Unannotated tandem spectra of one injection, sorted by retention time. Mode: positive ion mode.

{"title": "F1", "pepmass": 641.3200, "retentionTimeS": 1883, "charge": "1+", "mz": [585.2902,584.3110,583.3610,586.3381,528.1973,529.2473], "intensity": [100,72,19,3,3,3]}

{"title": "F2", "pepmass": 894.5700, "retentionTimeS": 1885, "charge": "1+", "mz": [639.2992,638.3394,637.3551,639.9720,582.2699,583.3822,256.2397], "intensity": [100,88,26,6,3,3,2]}

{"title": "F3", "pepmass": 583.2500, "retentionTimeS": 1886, "mz": [526.3278,527.1594,525.6202,470.2131], "intensity": [100,41,24,2]}

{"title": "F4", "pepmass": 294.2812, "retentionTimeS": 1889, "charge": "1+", "mz": [265.2316,277.2795,259.2263,182.1335,210.2018,198.1786,184.1710,276.3344,263.3327,193.2070,149.1960,133.0290,142.0542,156.1829,137.0844,175.2287,151.1835,147.1742], "intensity": [100,94,59,34,27,16,16,15,15,15,12,12,11,11,11,11,11,10]}

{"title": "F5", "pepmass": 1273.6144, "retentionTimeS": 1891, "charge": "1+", "mz": [637.2664,581.2348,525.1718,638.0213,469.1325], "intensity": [100,44,15,3,3]}

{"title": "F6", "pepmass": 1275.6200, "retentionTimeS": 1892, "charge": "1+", "mz": [638.3232,637.3458,639.3644,582.2581,581.3828,583.2742,526.2405,525.2042,527.2302,469.1976,470.1552], "intensity": [100,72,69,41,31,25,20,9,6,5,2]}

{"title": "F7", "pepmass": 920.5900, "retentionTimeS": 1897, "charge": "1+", "mz": [639.3303,638.3290,637.3195,640.2167,582.2446,583.3916], "intensity": [100,89,51,3,2,2]}

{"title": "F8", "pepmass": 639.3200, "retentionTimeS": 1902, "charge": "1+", "mz": [583.2535,582.2509,527.1907,639.3167,526.1879,394.0930,395.0948,393.0895,337.0260,338.0302,525.1816,471.1269], "intensity": [100,28,25,18,14,8,7,5,3,3,3,2]}

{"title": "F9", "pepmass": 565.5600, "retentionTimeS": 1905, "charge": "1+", "mz": [297.1277,282.2805,310.3128,509.1882,279.1162,223.0537,525.1649,215.1450,271.2107,453.1261,377.0926,526.1682,327.3374,335.1783,299.3056,196.7632,544.1622,482.1489], "intensity": [100,52,45,42,38,38,37,36,35,27,22,21,19,17,16,12,11,11]}

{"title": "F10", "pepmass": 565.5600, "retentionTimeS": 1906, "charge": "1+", "mz": [509.1729,283.2440,282.2543,284.2594,335.2300,297.1370,271.2011,309.3662,453.0930,281.2743,279.1282,241.2429,547.5016,215.1655,299.3071,548.4688], "intensity": [100,74,67,59,15,8,8,7,7,6,5,4,4,3,2,2]}

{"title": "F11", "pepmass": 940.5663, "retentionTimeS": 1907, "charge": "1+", "mz": [659.4578,666.5198,800.2712,799.0580,897.0448,704.8434,904.7280,812.8918,658.6904,912.5461,869.6661,454.4547,802.2466,734.7151,566.2990,714.3220,279.7448,599.4319], "intensity": [100,62,60,53,53,49,49,36,31,28,23,20,20,20,19,19,18,15]}

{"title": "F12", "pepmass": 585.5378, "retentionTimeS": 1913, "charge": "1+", "mz": [529.2484,220.2428,219.2091,528.4121,221.1463,567.4098,568.4250,530.3923,444.2885,299.9101,527.3425,540.4766,549.0565,472.2580,473.2515,577.8987], "intensity": [100,55,37,33,18,11,10,9,6,5,5,3,3,3,3,2]}

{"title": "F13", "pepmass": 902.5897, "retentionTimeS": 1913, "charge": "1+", "mz": [621.4106,283.2709,603.5426,880.7502,884.5198,664.2520,893.6742,584.9839,885.7279,584.3452,874.7832,871.7823,823.5190,311.1988,546.3698,601.7150,807.4324,309.1885], "intensity": [100,64,41,31,30,21,21,20,20,19,19,17,16,14,12,11,10,10]}

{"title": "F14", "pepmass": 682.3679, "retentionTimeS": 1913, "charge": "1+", "mz": [581.2473,525.1849,393.0887,637.3007,337.0257,469.1218,171.1362,502.6080,237.9829,95.9066,372.3548,142.1853,510.1372,190.0103,101.9703,455.5401,590.0569,303.7644], "intensity": [100,39,23,12,10,6,3,3,3,3,3,3,3,3,3,2,2,2]}

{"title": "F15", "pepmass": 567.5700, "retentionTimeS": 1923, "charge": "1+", "mz": [284.3277,283.2683,285.2858,549.4529,529.2419,511.0458,510.2119,477.2379,557.4897,509.4911,286.1864,339.2878,531.2795,266.2392,253.8496,521.9612,449.0803,422.4540], "intensity": [100,94,62,59,32,30,24,23,23,21,20,18,17,15,14,14,12,11]}

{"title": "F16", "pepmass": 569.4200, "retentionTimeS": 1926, "mz": [288.2628,428.8120,551.5110,513.3391,441.8359,552.4518,541.7498,540.4132,526.6990,399.2453,289.0168,397.4723,191.1728,373.1474,366.1262,497.3822,310.3228,462.2893], "intensity": [100,25,23,17,15,6,6,6,4,4,4,3,3,3,3,3,3,3]}

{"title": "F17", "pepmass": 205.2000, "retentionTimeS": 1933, "mz": [135.0838,149.0856,121.0817,163.0943,109.0972,107.0807,123.1489,177.2086], "intensity": [100,80,74,42,32,28,26,8]}

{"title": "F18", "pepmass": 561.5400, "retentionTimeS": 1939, "mz": [544.4520,420.8110,543.4050,280.2262,539.3398,526.4685,416.6770,527.8420,531.4459,310.3520,517.3593,421.4183,450.8979,365.3231,319.1937,444.2182,509.4375,385.2564], "intensity": [100,95,88,64,51,49,40,39,37,33,33,24,22,22,20,19,19,19]}

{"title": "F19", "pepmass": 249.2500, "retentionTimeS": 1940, "mz": [150.1484,136.1665,151.1784,178.2039,149.1963,193.2050,137.1264,135.1514,121.1309,152.1881,192.1993,221.2154,206.2042,96.0913,123.1260,177.2224,122.1199,139.0132], "intensity": [100,81,76,70,69,68,57,46,45,26,26,17,16,16,14,12,10,9]}

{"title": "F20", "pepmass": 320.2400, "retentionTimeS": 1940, "mz": [318.2139,264.0521,263.0471,108.9253,318.6872,204.9330,305.8647,294.0822,270.0018], "intensity": [100,88,45,30,26,25,24,24,24]}

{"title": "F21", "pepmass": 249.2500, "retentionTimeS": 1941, "mz": [150.1838,179.1476,178.2075,135.0997,207.2224,136.0832,192.1861,167.1525,149.1366,177.1637,231.0268,110.1030,138.0942,163.1138,166.1661,139.0667,121.1287,108.1004], "intensity": [100,85,69,57,50,47,38,35,27,25,20,18,18,18,15,14,14,8]}

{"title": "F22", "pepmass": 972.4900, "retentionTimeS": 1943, "mz": [415.1995,646.5511,943.2699,843.4528,929.4517,930.3268,916.9873,864.5697,335.3887], "intensity": [100,58,44,43,42,39,34,27,15]}

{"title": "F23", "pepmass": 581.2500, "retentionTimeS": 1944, "mz": [581.2481,525.1848,393.0900,337.0266,469.1220,239.0489,147.1182], "intensity": [100,49,14,6,5,1,1]}

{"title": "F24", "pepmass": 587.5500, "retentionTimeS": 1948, "mz": [569.4410,446.2835,447.0290,370.2836,570.2780,552.6950,531.2289,543.4336,527.3194,311.2253,501.3637,528.7942,327.1466,306.3710,433.2693,473.4077,579.0840,304.2360], "intensity": [100,92,69,37,34,28,21,21,19,15,13,12,12,12,11,10,10,9]}

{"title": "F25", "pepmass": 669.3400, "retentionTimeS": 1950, "mz": [613.2734,669.3364,369.1854,557.2103,313.1222,283.1114,181.0274,245.0958,339.1749], "intensity": [100,98,57,27,10,5,4,3,2]}

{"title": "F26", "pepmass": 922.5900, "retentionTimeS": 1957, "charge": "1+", "mz": [640.4677,641.4642,782.2089,639.3947,638.4775,901.4585,506.3364,781.2185,905.2299,429.3838,612.9565,570.1897,458.4058,473.2731,656.3802,623.7104,679.8653,583.3082], "intensity": [100,83,62,57,27,25,20,12,12,11,10,9,9,9,8,7,7,7]}

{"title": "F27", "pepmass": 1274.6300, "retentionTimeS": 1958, "mz": [638.3190,637.3282,582.2933,581.3509,526.3047,525.3848,469.2145,640.6185,1229.3589,336.9995,470.2567,1216.4832,893.3966], "intensity": [100,94,50,37,13,10,6,5,4,4,4,3,3]}

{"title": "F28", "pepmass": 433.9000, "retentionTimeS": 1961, "mz": [293.2662,433.9025,293.7674,302.2714,244.9994,377.0947,302.7724,147.1182,321.0311,353.2163,168.0436,181.0634,171.1512,279.1174,311.2770,227.0256,340.2325,378.0932], "intensity": [100,35,35,31,29,19,17,10,8,6,5,4,4,3,3,3,3,3]}

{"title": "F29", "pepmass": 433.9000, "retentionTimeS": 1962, "mz": [377.0330,378.1117,416.4364,415.2794,320.9888,294.3002,279.1247,245.0466,417.3004,405.3152,335.2428,227.1378,361.3280,223.0395,215.1180,168.0327,323.9526,381.4293], "intensity": [100,53,29,26,22,20,13,12,11,7,6,6,5,5,5,5,4,4]}

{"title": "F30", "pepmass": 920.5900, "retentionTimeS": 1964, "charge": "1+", "mz": [639.2878,638.3304,637.3081,582.2599,581.2798], "intensity": [100,90,32,7,2]}

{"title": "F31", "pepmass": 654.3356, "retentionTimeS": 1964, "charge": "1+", "mz": [373.1780,581.2466,637.3091,372.1862,371.1816,525.1826,424.9519,172.0409,508.4518,474.5421,339.0823,94.0077,384.4439,277.9171,305.3326,367.2145,333.9972,282.2785], "intensity": [100,30,11,9,8,6,4,4,4,4,4,4,4,4,3,3,3,3]}

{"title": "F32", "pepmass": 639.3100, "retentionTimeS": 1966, "mz": [583.2532,639.3163,582.2504,527.1904,526.1874,394.0932,358.2022,395.0954], "intensity": [100,45,24,15,7,3,2,2]}

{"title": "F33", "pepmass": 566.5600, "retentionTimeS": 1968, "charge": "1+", "mz": [283.2699,284.2753,285.3545,282.3015,510.4784,557.4736,548.4728,506.3131,249.2686,550.1442,480.3549], "intensity": [100,93,28,19,12,4,3,3,3,2,2]}

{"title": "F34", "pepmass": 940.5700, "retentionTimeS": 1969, "mz": [799.7432,917.1357,731.8290,304.0966,621.7701,463.3467,499.2206,622.4787,718.7668,533.6028,922.8611,882.8464,866.6626,760.6433,658.9879,461.1597], "intensity": [100,24,21,16,15,14,13,11,10,9,9,8,6,5,3,3]}

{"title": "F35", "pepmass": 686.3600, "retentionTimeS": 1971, "mz": [431.1063,669.4522,429.0418,546.3287,668.3397,430.1529,405.2062,282.9431,639.3802,459.4166,504.3367,496.2423,677.7488,343.0207,569.3418,680.0956,571.2522,483.4669], "intensity": [100,84,50,38,32,25,25,22,14,13,12,12,12,11,10,10,10,9]}

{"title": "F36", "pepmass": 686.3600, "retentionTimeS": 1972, "mz": [545.7074,669.5863,431.2206,430.2936,429.2161,571.5181,668.4161,651.4116,357.1452,648.2982,656.7322,367.9160,405.1748,503.7848,372.7227,492.2993,504.8329,355.0694], "intensity": [100,84,55,29,28,25,24,21,18,15,14,14,14,14,13,12,12,11]}

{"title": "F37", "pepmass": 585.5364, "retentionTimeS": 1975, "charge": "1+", "mz": [444.1815,529.2546,568.3331,445.0986,220.1701,221.2316,219.1845,315.2623,530.2828,480.4500,567.3904,576.1930,169.1797,422.3621,286.9781,297.1811,523.1743,314.3833], "intensity": [100,35,20,16,14,10,9,8,8,7,6,5,5,5,5,5,4,4]}

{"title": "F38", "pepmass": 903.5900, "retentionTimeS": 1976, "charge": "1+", "mz": [622.5536,741.9568,886.7527,885.6979,605.3960,647.5098,621.5436,848.3861,551.3601,659.4766,709.6818,846.7262,603.5994,700.1880,437.2584,604.5284,681.2787,351.1340], "intensity": [100,41,34,31,31,30,23,21,16,15,15,13,12,12,12,12,11,10]}

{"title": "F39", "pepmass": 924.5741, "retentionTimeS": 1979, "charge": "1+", "mz": [643.4060,783.6844,784.5372,486.7415,731.9108,908.4735,596.6052,878.5864,915.7286,508.2935,867.1799,644.6200,726.0876], "intensity": [100,10,4,4,4,3,3,3,3,2,2,2,2]}

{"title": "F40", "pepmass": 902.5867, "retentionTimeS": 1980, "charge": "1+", "mz": [621.4706,677.9556,884.7561,550.0312,315.1580,663.6085,784.5734,589.1996,730.7794,827.1924,572.5308], "intensity": [100,24,10,9,9,7,6,6,5,5,5]}

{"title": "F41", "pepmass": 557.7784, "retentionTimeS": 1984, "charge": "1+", "mz": [540.5338,313.1505,501.1957,522.4651,502.1192,523.5586,549.7922,314.1475,539.3894,417.4449,445.5348,527.0625,548.9598,530.6905,513.5798,277.0125,278.3158,541.5612], "intensity": [100,58,39,22,20,20,19,16,16,13,10,9,9,8,7,7,7,7]}

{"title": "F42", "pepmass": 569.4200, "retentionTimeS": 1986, "mz": [288.2801,551.5227,497.4872,513.1808,552.4613,429.0072,459.2342,289.1389,560.4528,442.0141], "intensity": [100,13,9,8,7,6,4,3,3,2]}

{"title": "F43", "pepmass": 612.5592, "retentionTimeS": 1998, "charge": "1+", "mz": [556.3118,471.1882,557.2715,357.0839,472.0178,355.1531,595.4927,555.4310,394.2797,356.1125,358.1625,500.3516,594.3287,282.2397,313.0211,499.4334,369.2569,331.0896], "intensity": [100,43,35,25,21,19,12,12,11,10,8,8,6,5,4,4,3,3]}

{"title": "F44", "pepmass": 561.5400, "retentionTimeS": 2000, "mz": [544.6069,280.1996,543.3501,282.1760,526.6158,533.7078,461.7822,525.5278,418.3901,527.6515,505.1963,506.3055,473.5080,323.2279,552.3333,343.1402,263.2004,245.2656], "intensity": [100,64,45,40,20,16,11,10,9,9,8,7,7,5,5,5,5,5]}

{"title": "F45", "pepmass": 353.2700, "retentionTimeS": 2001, "mz": [335.3542,88.0948,281.3331,317.3659,151.1997,336.3620,193.2447,137.0926,123.1575,282.3224,165.1306,191.2450,179.2261,265.2012,283.2979,293.2940,263.2880,275.2562], "intensity": [100,67,56,53,50,39,27,24,24,24,19,17,17,15,14,13,13,11]}

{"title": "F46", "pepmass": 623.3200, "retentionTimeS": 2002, "mz": [623.3217,567.2594,434.1662,511.1975,566.2606,433.2372,510.2675,435.1518,417.1239,272.1724,336.1550,377.1545,337.1328,378.1322,273.2448,455.2273,509.2672,454.1416], "intensity": [100,69,30,22,22,21,14,13,10,6,6,5,5,4,4,4,4,3]}

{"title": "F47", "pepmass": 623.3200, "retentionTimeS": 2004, "mz": [623.3229,567.2757,434.1427,566.2974,511.3063,433.1417,510.2487,435.2292,417.2591,336.1297,378.1109,273.1805,272.2223,337.2033,335.1719,280.1500,454.2075,509.3383], "intensity": [100,70,33,27,23,22,17,16,11,6,5,5,5,5,4,4,4,4]}

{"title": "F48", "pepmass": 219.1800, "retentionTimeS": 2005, "mz": [121.1242,149.1237,135.1405,163.1885,177.1872,141.0270,173.1068,133.1586,146.9648,201.1886,159.0976], "intensity": [100,97,88,77,28,10,7,7,4,3,2]}

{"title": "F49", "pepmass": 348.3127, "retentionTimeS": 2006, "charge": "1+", "mz": [331.2654,282.2790,104.8490], "intensity": [100,74,56]}

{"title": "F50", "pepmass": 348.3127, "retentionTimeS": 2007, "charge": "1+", "mz": [151.0221,331.3222,152.0657,330.3096,304.2910,292.3094,339.7180,133.0011,207.1665,324.7905,245.2561,172.9900,236.1200,289.1213,233.2682,306.3039,231.0898,218.1726], "intensity": [100,82,53,31,30,26,22,21,16,10,8,8,8,8,8,8,7,7]}

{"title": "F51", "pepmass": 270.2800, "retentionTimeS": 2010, "mz": [158.1981,252.2283,253.2945,224.2690,242.2559,234.1735,71.0971,186.2415,251.3017,229.1129,210.0801,238.3000,188.1732,185.1667,158.9348,172.2170,213.1587], "intensity": [100,27,14,9,8,6,5,4,4,4,4,3,3,2,2,2,2]}

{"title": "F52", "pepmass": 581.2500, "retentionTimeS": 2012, "mz": [581.2479,525.1846,393.0899,337.0264,469.1220,239.0487,295.1122,147.1180], "intensity": [100,53,16,7,6,2,1,1]}

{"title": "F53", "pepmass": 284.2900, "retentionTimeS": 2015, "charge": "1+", "mz": [267.2393,249.2648,266.2380,248.2138,247.2975,171.2010,214.2733,129.1416,228.2626,97.1057,165.1594,178.1697,227.2881,150.1448,142.1810], "intensity": [100,53,37,21,7,3,3,3,2,2,2,2,2,2,2]}

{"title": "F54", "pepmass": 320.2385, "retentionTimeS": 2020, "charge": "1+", "mz": [264.1481,303.2735,223.0642,262.2437,83.1156,181.0857,136.0004,193.2238,290.2519,285.3139,203.1584,175.0750,151.0784,221.2784,277.0445,274.1711,263.1307,318.2559], "intensity": [100,98,80,25,21,19,18,16,15,14,14,13,12,12,12,12,11,10]}

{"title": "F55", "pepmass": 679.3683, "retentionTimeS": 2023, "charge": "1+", "mz": [398.1857,661.5632,662.4464,619.4427,623.3903,591.3140,495.5513,660.9401,648.4304,335.1634,453.3055,445.8575,493.3575,615.4203,476.4561,633.4974,488.5001,545.4984], "intensity": [100,23,17,11,9,8,8,7,7,7,6,6,6,6,5,5,5,4]}

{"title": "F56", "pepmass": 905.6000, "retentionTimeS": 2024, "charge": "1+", "mz": [887.7284,870.3816,623.9480,896.1194,624.9773,787.5060,663.5903,842.6650,769.3647,813.2003,831.6044,637.4396,794.5022,777.4640,859.6229,494.4484,875.4629,646.0552], "intensity": [100,65,61,57,53,51,39,37,34,33,27,25,24,24,23,23,23,19]}

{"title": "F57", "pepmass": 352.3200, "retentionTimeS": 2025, "mz": [88.0506,282.2403,335.3775,334.2702,317.2839,265.2330,247.2034,294.2566,226.2079,254.2720,121.0870,320.3240,170.1380,126.1530,194.2181,311.3633,296.2773,237.2379], "intensity": [100,62,55,29,17,16,14,12,6,3,3,3,3,3,2,2,2,2]}

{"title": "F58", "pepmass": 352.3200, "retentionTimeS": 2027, "mz": [88.1107,335.3586,282.2724,352.3250,334.3044,265.3046,294.3317,247.3033,254.2961,240.2767,212.2227,320.3600,268.2923,324.2973], "intensity": [100,59,53,30,25,12,12,12,4,4,3,3,3,3]}

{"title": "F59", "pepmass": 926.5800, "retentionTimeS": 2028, "mz": [599.8672,643.5764,645.4744,790.3036,357.8031,745.8872,537.1306,617.1089,663.4326,644.4584,841.5094,666.5422,735.2947,806.8145,918.3907,837.4771,909.9912,756.7827], "intensity": [100,89,75,66,57,52,45,44,39,34,33,32,32,32,31,26,26,23]}

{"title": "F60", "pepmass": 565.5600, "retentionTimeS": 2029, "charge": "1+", "mz": [283.3013,282.2484,284.3010,509.1890,265.1951,309.2890,335.3109], "intensity": [100,72,56,18,4,3,2]}

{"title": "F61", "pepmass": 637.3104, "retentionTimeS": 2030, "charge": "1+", "mz": [581.2476,525.1840,637.3100,393.0893,337.0258,469.1213], "intensity": [100,32,17,15,6,3]}

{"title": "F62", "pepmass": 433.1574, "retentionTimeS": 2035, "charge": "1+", "mz": [377.0795,335.1398,320.9703,279.0616,215.1778,222.9478,244.9406,271.1653,415.3280,313.2821,226.9940,377.9189,159.0907,322.9355,416.4121], "intensity": [100,42,37,26,10,10,9,7,6,4,3,3,2,2,2]}

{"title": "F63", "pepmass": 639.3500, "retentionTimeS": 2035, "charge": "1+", "mz": [583.2535,527.1904,582.2503,526.1877,394.0931,395.0944,393.0897,337.0274,433.1574,338.0302,471.1268], "intensity": [100,25,21,12,7,6,5,3,3,2,2]}

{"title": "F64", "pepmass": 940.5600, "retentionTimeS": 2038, "mz": [921.3796,743.5249,923.7406,565.9464,474.6722,670.8145,905.6031,916.0555,827.2767,744.5465,583.9598,246.1627,723.1039,576.2346,693.4099,695.1794,677.5096,879.6725], "intensity": [100,75,63,60,58,53,50,46,45,45,39,37,34,32,28,26,26,24]}

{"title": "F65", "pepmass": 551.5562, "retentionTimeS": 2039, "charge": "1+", "mz": [282.3397,533.4675,491.5413,495.3987,281.2694,534.3783,422.4795,479.5055,493.7043,463.3523,542.3624,443.0804,532.7957,461.2858,299.2670,507.4505,515.5823,285.2858], "intensity": [100,57,17,15,9,8,8,8,7,7,6,5,5,4,4,4,4,4]}

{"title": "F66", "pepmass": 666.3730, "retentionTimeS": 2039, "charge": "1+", "mz": [621.3145,509.1886,433.1570,279.1163,453.1260,223.0533,271.2078,335.1799,215.1443,565.2524,377.0933,147.1171,397.0656,213.1653,159.0817,311.2960,193.0430,297.1272], "intensity": [100,53,27,24,22,18,11,9,7,6,4,3,3,3,3,3,2,2]}

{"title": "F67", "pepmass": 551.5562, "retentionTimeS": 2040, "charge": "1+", "mz": [282.3311,533.4863,270.3042,495.3582,542.7610,534.4849,515.5112,313.3692,477.4716,309.2812,421.2154,265.7647,491.4090,540.4981,445.5327,535.4036,271.2578,493.5572], "intensity": [100,57,51,16,15,14,9,9,8,7,7,6,5,5,4,4,4,4]}

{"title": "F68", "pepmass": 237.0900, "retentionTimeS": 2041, "mz": [195.0376,116.9690,134.9796,152.9904], "intensity": [100,71,13,3]}

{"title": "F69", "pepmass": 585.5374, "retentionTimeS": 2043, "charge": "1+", "mz": [568.4296,219.2014,529.3822,296.8684,211.1945,303.2735,375.1341,574.2440,381.2148,330.3139,397.3861,558.3530,481.5401,449.3285,543.3942,425.9581,438.5386,353.1940], "intensity": [100,34,27,21,21,20,19,14,12,12,12,10,10,10,10,9,9,8]}

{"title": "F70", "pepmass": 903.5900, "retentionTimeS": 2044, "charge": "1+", "mz": [785.3223,551.1912,550.2433,847.1715,622.3434,586.5193,621.4067,479.5682,383.4361,470.2179,415.3405,604.7705,416.4190,885.2860,287.0229,858.7361,186.0896,769.5428], "intensity": [100,24,23,19,18,16,15,13,12,11,10,10,10,10,10,8,8,7]}

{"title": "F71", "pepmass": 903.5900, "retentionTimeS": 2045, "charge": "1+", "mz": [785.3838,604.6587,550.3176,551.1208,431.0948,886.9647,603.4670,621.7838,874.5134,416.0205,471.5176,667.2301,868.3514,619.6655,414.0506,743.9205,487.4155,867.5131], "intensity": [100,22,21,20,18,17,16,15,15,14,14,10,10,9,8,8,8,8]}

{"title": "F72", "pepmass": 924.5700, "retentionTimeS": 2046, "mz": [643.2126,833.1917,839.3362,779.6426,639.3226,475.7368,863.6075,797.3119,871.5900,915.1061,874.8732,881.1915,768.3168,418.4729,505.2162,288.2792,830.1971,506.2350], "intensity": [100,35,22,20,19,18,17,17,15,14,12,12,9,9,8,7,5,5]}

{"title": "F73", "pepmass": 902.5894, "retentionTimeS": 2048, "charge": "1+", "mz": [550.2546,621.4633,603.5482,872.4357,847.3551,784.4132,683.4225,846.2197,488.0983,845.6138,873.3978,839.2770,415.2094,377.1007,638.1370,785.4591,838.5488,362.0290], "intensity": [100,86,63,30,22,19,19,19,16,16,15,13,12,12,11,9,9,8]}

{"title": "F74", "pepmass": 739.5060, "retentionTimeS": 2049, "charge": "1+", "mz": [521.3347,219.1270,303.1688,721.5323,203.2138,388.2126], "intensity": [100,26,15,5,2,2]}

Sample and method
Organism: Mus musculus
Instrument: LTQ Orbitrap Velos
Preparation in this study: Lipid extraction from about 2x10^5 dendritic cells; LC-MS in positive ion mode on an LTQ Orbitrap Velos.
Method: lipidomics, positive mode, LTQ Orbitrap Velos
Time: 4 h
Material: dendritic cells
Treatment: mock inoculum
Title: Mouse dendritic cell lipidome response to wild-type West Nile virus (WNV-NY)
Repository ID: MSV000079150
